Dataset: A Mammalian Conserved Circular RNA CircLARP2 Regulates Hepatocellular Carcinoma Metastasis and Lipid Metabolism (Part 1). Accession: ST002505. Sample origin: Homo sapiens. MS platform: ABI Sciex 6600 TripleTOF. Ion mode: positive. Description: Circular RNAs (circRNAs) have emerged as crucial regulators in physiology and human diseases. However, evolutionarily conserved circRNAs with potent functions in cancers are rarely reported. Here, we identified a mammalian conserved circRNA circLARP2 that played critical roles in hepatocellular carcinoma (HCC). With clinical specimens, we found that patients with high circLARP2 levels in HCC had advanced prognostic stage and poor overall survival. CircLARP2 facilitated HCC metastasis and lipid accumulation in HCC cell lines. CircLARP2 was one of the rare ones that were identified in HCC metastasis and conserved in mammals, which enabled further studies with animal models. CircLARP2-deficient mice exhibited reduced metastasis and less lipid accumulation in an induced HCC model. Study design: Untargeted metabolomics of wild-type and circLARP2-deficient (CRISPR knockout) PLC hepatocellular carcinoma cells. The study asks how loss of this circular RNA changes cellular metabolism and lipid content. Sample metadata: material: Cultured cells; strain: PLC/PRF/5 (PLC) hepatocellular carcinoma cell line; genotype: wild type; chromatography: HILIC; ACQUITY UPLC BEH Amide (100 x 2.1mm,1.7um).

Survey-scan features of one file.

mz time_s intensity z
837.960 327 7.3e3 1
919.959 327 6.4e3 2
1001.962 327 6.1e3 1
796.952 327 5.8e3 2
497.964 327 5.7e3 -
580.468 327 5.0e3 -
703.473 327 4.8e3 -
1042.965 327 4.8e3 2
539.469 327 3.9e3 -
570.046 327 3.5e3 -
756.453 327 3.4e3 -
891.937 327 3.4e3 1
1013.940 327 3.0e3 -
964.953 327 3.0e3 1
1095.947 327 2.9e3 -
1177.950 327 2.7e3 -
874.963 327 2.4e3 -
616.979 327 2.2e3 -
890.941 328 1.2e4 1
972.939 328 9.6e3 1
714.953 328 9.6e3 -
550.945 328 9.4e3 -
673.954 328 9.2e3 1
755.956 328 8.0e3 -
591.955 328 7.8e3 -
472.991 328 7.5e3 -
621.472 328 7.3e3 -
390.990 328 6.5e3 -
800.944 328 4.1e3 -
849.942 328 4.0e3 -
715.453 328 3.6e3 -
554.938 328 3.6e3 -
882.949 328 3.5e3 -
636.940 328 3.3e3 -
613.982 328 3.2e3 -
592.449 328 3.1e3 -
1046.963 328 2.9e3 -
674.453 328 2.9e3 2
1025.919 328 2.7e3 -
590.995 328 2.5e3 -
